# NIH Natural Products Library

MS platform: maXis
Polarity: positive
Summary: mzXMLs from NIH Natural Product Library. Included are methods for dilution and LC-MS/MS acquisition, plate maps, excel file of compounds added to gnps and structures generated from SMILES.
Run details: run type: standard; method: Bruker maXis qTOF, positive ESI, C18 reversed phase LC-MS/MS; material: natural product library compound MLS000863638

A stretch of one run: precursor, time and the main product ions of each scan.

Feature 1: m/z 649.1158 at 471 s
129.995:32 147.127:26 176.104:29 184.893:34 185.885:23 214.083:20 226.957:20 233.127:25 241.123:32 242.841:21 260.093:21 274.141:26 288.031:22 290.024:21 306.233:32 311.923:20 318.953:22 347.796:21 410.143:21 429.241:25 505.316:20 509.333:23 535.317:28 535.359:21 602.504:23 618.639:26 646.454:24 647.435:100

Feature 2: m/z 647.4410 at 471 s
107.970:26 120.080:26 158.963:23 161.020:36 172.118:53 174.123:23 184.877:25 190.933:26 244.849:26 252.877:30 273.944:31 284.150:25 308.900:29 317.359:23 369.452:30 372.173:27 394.171:31 508.484:24 535.332:23 571.415:23 586.413:31 612.698:23 643.341:25 644.401:26 645.215:25 645.525:26 645.847:25 647.446:100

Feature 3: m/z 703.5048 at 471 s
96.942:25 123.117:19 144.079:18 158.817:25 226.951:36 227.950:20 230.971:19 257.075:21 296.850:19 316.116:19 329.247:18 332.992:19 343.125:22 345.229:18 371.159:33 406.781:19 421.233:17 479.262:19 522.479:23 523.831:23 545.468:17 591.378:19 592.408:43 593.393:17 700.485:18 700.532:20 701.523:17 703.510:100

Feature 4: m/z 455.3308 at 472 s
107.968:29 115.075:28 153.005:24 177.109:26 240.172:29 307.059:3 347.170:21 372.177:11 408.215:19 415.246:24 415.275:11 452.288:29 453.160:34 455.334:100

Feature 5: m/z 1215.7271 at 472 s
174.944:76 226.954:98 261.115:69 265.968:64 328.237:78 330.733:93 358.155:73 364.058:76 364.948:71 375.938:73 388.855:76 398.935:62 405.854:73 437.170:87 447.892:64 482.975:71 504.377:100 535.852:87 537.395:91 658.590:69 671.137:65 839.749:80 881.723:80 883.042:96 901.842:78 999.869:69 1199.775:73 1213.900:65

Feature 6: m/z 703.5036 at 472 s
99.078:21 129.988:17 144.015:25 158.965:19 184.894:19 226.952:33 227.953:20 266.147:26 306.282:22 311.132:17 325.107:19 335.222:22 340.938:20 346.790:17 362.924:16 365.941:19 366.897:21 367.778:20 371.168:19 420.776:18 430.727:21 461.254:17 479.265:17 591.391:19 661.438:20 700.347:23 701.002:18 703.508:100

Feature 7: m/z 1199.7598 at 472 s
129.992:17 200.086:16 226.955:15 242.916:14 316.314:18 338.056:16 393.164:15 395.833:13 424.204:14 442.161:15 488.872:17 515.799:18 537.443:13 545.864:12 548.657:13 549.870:16 673.103:16 704.426:12 823.506:13 847.315:13 875.169:13 922.604:13 996.662:13 1110.707:14 1138.727:12 1167.449:13 1189.765:12 1199.759:100

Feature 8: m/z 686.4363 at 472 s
133.088:78 173.090:76 228.913:65 250.175:85 272.240:65 284.822:67 293.700:91 301.152:91 303.155:74 329.247:76 333.177:85 349.224:65 368.848:80 381.332:85 405.237:76 432.753:74 458.301:98 486.169:74 499.379:82 511.298:67 549.366:74 588.439:82 599.372:69 621.420:67 639.374:100 670.895:78 683.467:89 684.704:83

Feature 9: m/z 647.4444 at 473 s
109.029:26 132.984:21 184.891:43 185.107:22 185.885:22 188.144:30 252.893:22 265.783:25 292.130:25 315.904:30 332.709:23 355.204:22 369.854:24 423.196:23 457.752:38 458.868:24 487.337:30 495.194:25 535.341:21 573.486:23 590.449:22 603.395:25 605.845:27 623.694:22 644.386:22 645.412:37 645.491:29 647.441:100

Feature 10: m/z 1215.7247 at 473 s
158.964:68 226.953:60 252.896:63 265.974:100 301.214:51 308.008:87 329.247:59 349.841:54 388.854:51 390.764:54 426.840:53 446.902:78 454.173:65 482.188:62 530.222:59 566.880:54 585.338:75 596.276:56 625.833:56 673.857:57 739.834:62 745.850:81 773.258:57 794.746:74 876.700:53 925.083:59 1072.619:66 1149.315:71

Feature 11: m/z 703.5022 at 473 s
158.960:18 163.120:20 186.887:21 192.943:20 226.953:30 265.251:21 293.069:19 305.039:22 321.971:30 341.927:20 349.272:27 367.125:19 371.351:18 379.217:25 387.772:22 443.270:19 461.245:19 480.266:32 481.296:21 537.412:20 539.400:21 560.317:25 575.322:19 591.392:51 592.360:22 592.399:29 664.455:23 703.505:100

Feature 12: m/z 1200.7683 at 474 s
158.968:16 203.964:20 219.175:37 227.947:14 238.112:16 243.942:15 270.865:14 281.943:14 304.029:19 312.682:16 382.304:14 386.143:18 392.836:14 404.127:18 456.708:15 538.596:16 575.141:17 582.856:21 616.962:16 626.321:14 653.374:14 730.460:16 790.913:20 803.642:14 923.623:16 962.001:17 1199.022:26 1200.776:100

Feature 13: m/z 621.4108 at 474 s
129.990:18 170.937:19 180.050:17 184.885:18 197.946:18 197.966:16 224.943:16 240.960:38 241.964:16 242.958:26 244.973:19 268.959:23 294.154:20 296.271:18 337.145:19 341.372:16 389.239:17 409.180:17 411.143:17 577.336:25 579.329:24 618.419:18 618.574:19 618.613:17 619.394:19 619.430:31 619.466:19 621.420:100

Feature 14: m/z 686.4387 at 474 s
162.049:10 184.909:10 214.124:9 235.124:10 260.087:10 261.881:8 284.264:8 285.813:8 299.248:12 315.214:11 323.985:9 325.240:9 334.828:10 354.120:8 357.146:10 394.234:7 397.819:8 405.216:8 477.309:11 502.894:8 517.038:8 615.578:8 618.320:8 621.429:8 658.901:9 683.412:13 683.457:12 686.448:100

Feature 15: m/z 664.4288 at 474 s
117.086:7 155.052:6 158.963:10 169.192:7 184.885:6 197.118:7 205.145:6 243.952:6 252.869:8 283.257:18 309.281:11 311.230:8 311.294:12 312.294:7 319.825:6 345.840:8 360.146:9 370.884:10 371.156:8 371.186:9 390.158:6 420.845:7 505.378:8 520.819:7 620.407:10 661.357:9 661.452:6 664.437:100

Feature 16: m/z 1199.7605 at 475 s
136.101:11 219.171:28 224.890:13 259.176:12 327.073:11 338.177:14 370.807:12 380.921:11 389.357:11 409.187:11 419.789:11 421.185:16 456.343:13 472.240:15 479.338:13 503.903:12 508.089:11 550.724:13 592.821:12 652.963:11 682.471:15 685.407:12 809.844:13 842.046:12 899.643:11 1195.979:11 1197.884:12 1199.767:100

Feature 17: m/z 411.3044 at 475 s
172.099:93 201.140:100 223.111:46 302.220:63 355.271:46 369.196:39 371.160:89 373.176:83 384.335:85 386.187:65 406.159:89

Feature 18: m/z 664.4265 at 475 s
144.077:54 155.934:44 158.955:47 162.914:46 185.887:47 223.093:41 245.962:46 252.890:44 283.281:39 305.986:40 311.293:100 320.865:69 347.790:40 349.198:55 351.276:47 387.247:39 414.756:51 463.330:41 480.965:46 504.717:42 540.423:47 647.457:52 661.389:46 661.462:64 661.929:50 662.450:66 662.458:57 662.496:63

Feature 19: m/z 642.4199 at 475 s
133.099:5 159.078:5 162.077:6 187.081:5 250.181:6 255.244:5 283.263:9 285.272:11 288.843:5 300.793:4 305.165:7 312.327:5 320.149:10 362.204:5 387.259:5 434.834:5 443.220:5 445.305:5 453.351:4 507.847:5 513.262:5 560.402:5 571.372:4 639.441:7 639.485:5 640.366:6 640.698:6 642.424:100

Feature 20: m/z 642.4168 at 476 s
130.161:74 149.130:58 232.832:68 241.216:50 256.307:59 283.262:56 284.274:86 287.141:61 301.145:64 311.298:62 312.300:64 322.879:61 395.884:53 398.244:52 439.228:52 479.325:48 500.594:64 504.234:58 529.362:62 538.385:71 559.423:52 564.084:65 583.491:52 611.089:100 640.416:61 640.709:56

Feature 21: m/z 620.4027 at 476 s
133.087:22 144.077:9 158.958:10 168.942:9 184.885:18 216.203:8 224.940:9 289.168:9 293.731:8 313.137:10 329.239:9 332.814:10 340.363:12 352.834:9 353.885:8 375.193:8 405.918:13 497.282:9 498.192:10 547.344:9 569.291:10 584.376:9 617.348:19 617.410:21 617.441:13 618.353:9 618.448:13 620.411:100

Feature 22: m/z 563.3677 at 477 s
158.962:27 161.093:20 183.063:15 184.889:28 215.186:17 226.954:34 239.094:32 250.884:15 267.157:16 275.130:15 299.311:14 314.141:17 358.151:18 373.145:15 378.226:14 392.194:17 436.987:19 468.128:13 489.307:18 496.492:14 515.085:16 518.964:21 519.331:14 554.974:14 560.379:18 561.395:32 561.822:30 563.376:100

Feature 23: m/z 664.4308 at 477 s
117.097:44 151.054:38 158.966:33 184.891:80 186.901:51 218.972:38 252.860:44 309.274:35 311.296:41 312.289:44 326.807:33 335.922:39 357.146:37 359.856:36 371.152:34 383.122:36 496.368:34 542.387:35 542.419:40 597.463:44 620.403:42 621.921:44 628.415:35 638.710:45 661.336:72 661.474:100 662.372:55 662.486:60

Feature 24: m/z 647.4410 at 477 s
205.131:14 213.071:17 223.099:14 254.256:15 255.928:15 261.077:15 267.157:16 292.232:20 302.141:17 329.237:16 357.157:16 371.161:16 385.174:18 455.519:14 458.254:14 471.095:20 477.310:14 535.334:14 536.321:15 538.403:14 584.400:14 603.389:14 607.458:15 643.417:14 643.923:21 644.356:15 644.398:15 647.444:100

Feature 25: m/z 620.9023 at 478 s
107.968:6 108.079:5 158.963:14 166.087:7 177.120:6 184.890:7 220.178:7 234.179:5 239.158:6 277.115:6 302.722:7 329.247:6 397.656:6 447.386:6 456.317:6 470.330:5 497.388:5 505.925:6 527.655:7 552.164:8 553.399:6 554.373:6 584.896:7 613.489:5 617.392:6 618.456:11 619.298:12 620.911:100

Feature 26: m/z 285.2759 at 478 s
97.863:36 116.061:100 136.987:47 158.055:9 163.146:47 175.081:55 183.141:9 195.078:74 199.130:47 230.877:72 239.817:83 239.906:26 240.230:57 241.113:25 241.243:70 283.218:91

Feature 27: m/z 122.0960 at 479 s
104.054:13 106.068:76 107.072:100 120.075:25

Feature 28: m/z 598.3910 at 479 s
144.079:5 162.064:5 184.890:7 200.869:4 205.108:5 213.147:5 242.847:4 259.942:5 298.275:5 309.912:4 311.294:5 329.247:10 330.161:5 332.999:4 345.284:5 390.776:4 393.377:4 500.326:4 548.303:5 551.430:4 552.355:5 554.354:4 557.381:4 568.877:5 575.375:4 586.909:4 596.396:6 598.397:100

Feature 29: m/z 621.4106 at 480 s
179.093:42 207.071:36 226.954:40 232.990:35 233.218:29 240.962:31 241.964:29 283.262:31 285.816:33 288.894:33 309.320:58 309.817:27 311.293:30 377.216:37 418.086:35 444.990:30 451.187:39 477.362:30 478.341:27 538.837:29 572.181:34 576.877:48 617.437:27 618.448:51 618.918:48 619.393:100 619.431:55 619.470:53

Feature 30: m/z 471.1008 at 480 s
94.967:12 116.053:37 117.058:8 128.143:7 149.129:8 158.965:10 163.018:10 172.115:100 173.125:11 184.888:23 204.094:8 207.874:14 212.189:10 223.965:7 255.259:8 286.036:9 288.031:11 311.283:8 357.157:11 435.876:9 442.236:8 455.794:8 463.355:10 467.498:10 468.058:7 469.316:10 469.398:11 471.102:7

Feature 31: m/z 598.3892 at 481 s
133.084:96 135.009:52 158.965:49 161.025:78 184.886:82 202.075:71 227.202:47 228.832:48 240.909:67 271.245:49 283.267:62 310.087:59 346.806:77 352.261:58 371.160:88 387.216:56 452.444:51 480.458:47 494.224:48 503.318:58 506.341:70 510.258:47 541.825:55 561.354:52 580.365:47 595.361:100 596.320:70 596.390:60

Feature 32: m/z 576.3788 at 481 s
111.115:4 118.131:4 123.086:5 147.090:3 158.968:3 184.885:7 240.965:5 241.880:4 253.111:4 270.911:4 272.148:3 389.479:6 401.033:4 416.183:3 419.205:3 421.254:3 457.291:3 481.257:4 510.708:4 511.369:3 523.803:3 534.373:4 572.338:4 573.338:3 573.384:5 573.426:3 574.439:6 576.384:100

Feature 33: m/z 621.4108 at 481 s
106.065:24 112.048:22 125.059:20 149.062:26 168.944:19 173.077:20 221.180:20 240.949:23 275.088:28 291.205:22 309.337:19 310.297:19 327.177:21 337.171:20 340.348:43 411.137:21 469.402:20 507.286:19 553.347:19 579.335:23 617.511:22 618.380:21 618.902:19 619.409:68 619.459:19 619.743:27 619.892:24 621.419:100

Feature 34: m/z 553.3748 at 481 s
129.992:30 133.087:26 135.003:19 175.112:27 182.893:24 184.886:25 258.267:20 274.266:24 287.152:25 298.359:26 303.117:30 313.179:21 314.187:29 330.954:27 343.047:20 350.705:21 354.105:29 432.322:24 505.316:22 526.750:24 530.759:23 544.971:22 550.626:100 551.353:41 551.389:25 551.504:20 551.635:67 551.696:22

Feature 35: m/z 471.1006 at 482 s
106.979:19 109.085:15 114.125:14 116.053:83 116.115:14 117.053:17 128.138:17 148.028:14 155.067:22 166.121:16 168.107:15 172.114:100 172.141:18 173.121:33 174.113:16 184.890:16 270.978:19 285.803:19 288.033:14 301.214:15 335.247:14 344.135:18 362.214:18 391.287:14 401.192:14 407.250:23 468.204:19 468.450:15

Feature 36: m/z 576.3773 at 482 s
122.092:19 158.965:15 168.936:33 191.175:14 224.880:12 240.906:15 243.120:16 280.141:12 284.261:14 291.898:14 324.329:12 346.806:14 348.799:18 369.260:11 373.169:20 375.181:20 409.148:12 411.115:20 413.297:14 458.104:18 461.262:13 537.230:12 542.376:16 573.430:28 574.334:13 574.440:16 574.531:17 576.385:100

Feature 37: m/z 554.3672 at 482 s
123.143:8 199.132:5 203.898:4 207.028:6 230.983:7 311.293:4 320.854:5 337.145:5 362.946:5 391.298:13 403.236:5 403.407:5 424.417:6 455.297:4 465.246:4 537.211:5 547.175:4 551.415:5 551.629:7 552.406:7 554.373:100

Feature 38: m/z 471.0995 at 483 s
94.992:12 116.052:42 125.055:10 128.143:12 129.976:14 129.983:11 141.075:11 150.109:8 152.825:9 159.116:12 172.117:100 173.118:29 174.114:12 176.009:9 183.996:9 184.885:10 238.076:9 255.861:14 256.059:11 286.045:11 300.949:12 305.134:13 362.231:10 456.250:9 467.461:9 468.464:8 469.089:9 471.097:11

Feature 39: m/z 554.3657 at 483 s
117.958:27 129.986:31 155.068:30 171.057:29 182.893:35 184.896:40 199.091:27 217.018:27 243.938:37 269.257:42 282.813:28 311.266:32 326.311:33 333.192:28 358.012:35 423.250:35 458.080:43 471.273:27 484.368:30 510.304:29 517.315:27 520.212:33 539.822:42 551.371:37 551.641:43 552.385:100 552.638:65

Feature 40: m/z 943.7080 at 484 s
107.966:37 129.990:36 184.888:66 209.116:40 243.944:37 286.174:34 319.918:37 329.250:38 333.941:55 338.207:36 439.141:36 455.311:37 465.204:36 472.899:36 537.386:63 589.324:43 607.363:46 644.746:41 658.606:38 701.452:37 719.462:51 767.498:36 829.515:41 830.444:37 831.620:100 834.588:46 878.082:35 940.621:37

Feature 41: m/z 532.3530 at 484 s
107.964:9 116.049:9 136.117:9 139.092:13 142.148:8 144.077:12 161.043:8 182.890:9 238.147:9 249.050:9 258.795:9 276.159:11 284.809:9 285.817:11 329.371:8 336.804:9 342.262:16 377.247:9 399.405:9 419.211:10 424.234:10 487.324:9 495.304:14 495.355:8 497.846:8 529.395:9 530.412:12 532.356:100

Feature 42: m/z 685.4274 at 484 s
112.116:50 140.148:72 158.963:78 162.945:53 226.958:54 251.029:64 269.956:67 275.848:68 293.145:53 311.303:81 329.248:53 341.012:64 347.798:53 377.074:74 398.364:61 424.275:54 426.200:54 439.266:57 463.849:68 561.874:86 576.288:54 601.050:53 621.429:58 650.327:78 681.440:51 682.435:57 682.982:74 685.429:100

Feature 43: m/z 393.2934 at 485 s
106.891:6 113.927:7 121.027:14 148.844:12 149.024:100 150.029:16 150.993:4 151.021:8 170.007:6 197.969:7 269.326:4 308.177:6 366.174:7 377.205:6 391.324:7

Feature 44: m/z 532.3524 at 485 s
123.115:11 140.136:12 140.155:15 147.115:12 175.825:17 184.890:19 191.881:13 223.130:10 226.954:12 305.127:13 320.150:13 342.271:14 343.263:12 361.198:11 364.283:12 379.699:12 408.815:14 487.329:11 489.335:10 495.302:77 496.307:10 512.925:15 529.367:12 529.415:18 529.426:11 529.496:12 530.413:12 532.359:100

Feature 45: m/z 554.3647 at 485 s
128.951:24 129.988:31 133.086:30 146.088:28 151.118:30 207.872:26 222.910:28 225.900:24 238.919:26 258.824:22 277.169:22 282.961:25 284.040:33 301.166:38 313.190:31 377.197:23 413.266:26 443.288:28 444.290:24 472.319:25 493.349:23 511.335:30 551.366:49 551.609:52 551.641:57 552.365:40 552.418:25 554.372:100

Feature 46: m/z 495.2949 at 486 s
119.879:5 135.005:6 158.963:5 184.885:6 240.786:6 277.908:5 287.124:6 292.797:5 298.760:7 300.917:5 301.249:6 302.127:5 311.259:5 319.796:5 354.128:5 354.308:7 381.270:5 385.026:5 389.353:5 413.277:5 468.364:5 476.328:6 481.301:6 489.554:5 492.465:5 493.278:7 493.320:6 495.301:100

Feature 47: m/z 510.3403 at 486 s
116.053:31 122.096:27 133.973:28 172.122:28 184.885:28 204.983:30 215.899:28 216.897:36 250.878:28 251.158:28 252.880:23 265.802:29 279.024:33 301.134:35 301.147:28 302.155:29 314.159:28 319.779:27 325.212:35 341.100:25 341.141:24 371.164:25 489.312:30 507.321:50 507.475:24 508.296:42 508.334:36 510.344:100

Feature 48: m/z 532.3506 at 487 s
107.968:34 123.038:35 140.145:45 141.151:32 182.898:28 184.890:32 192.184:32 226.187:40 249.081:34 258.245:35 269.031:29 285.797:28 315.112:29 343.785:35 366.120:38 381.297:35 421.920:35 455.315:31 462.272:31 471.395:42 482.428:51 495.297:100 502.845:36 523.562:33 529.376:69 529.435:36 530.287:28 530.371:50

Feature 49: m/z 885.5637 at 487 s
172.118:59 226.957:51 265.965:49 281.917:62 282.151:50 301.211:54 320.947:54 334.275:49 339.158:50 362.939:55 367.194:55 396.375:53 405.029:49 413.265:50 437.195:51 443.266:59 469.938:62 473.124:100 475.123:68 491.388:55 495.295:68 544.409:62 565.526:53 592.221:58 636.710:51 701.508:54 747.754:53 764.594:53

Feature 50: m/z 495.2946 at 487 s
125.166:25 133.092:41 145.900:45 147.903:30 155.062:45 158.962:86 184.891:45 201.137:56 215.823:48 217.079:46 263.132:60 270.325:36 272.726:23 286.046:37 293.070:48 306.906:29 323.190:55 356.255:47 357.161:36 363.189:20 381.787:36 398.065:54 425.209:20 427.215:31 493.243:45 493.323:100 493.733:36

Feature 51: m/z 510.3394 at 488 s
145.072:13 184.887:14 209.153:9 212.267:10 237.113:11 238.147:11 260.129:12 261.176:15 285.807:11 288.802:15 293.059:13 296.298:10 315.186:10 330.824:17 331.273:13 336.802:11 342.263:11 349.261:9 381.336:11 393.212:11 413.270:13 442.458:10 447.235:12 458.250:13 491.401:9 507.352:14 508.337:12 510.344:100
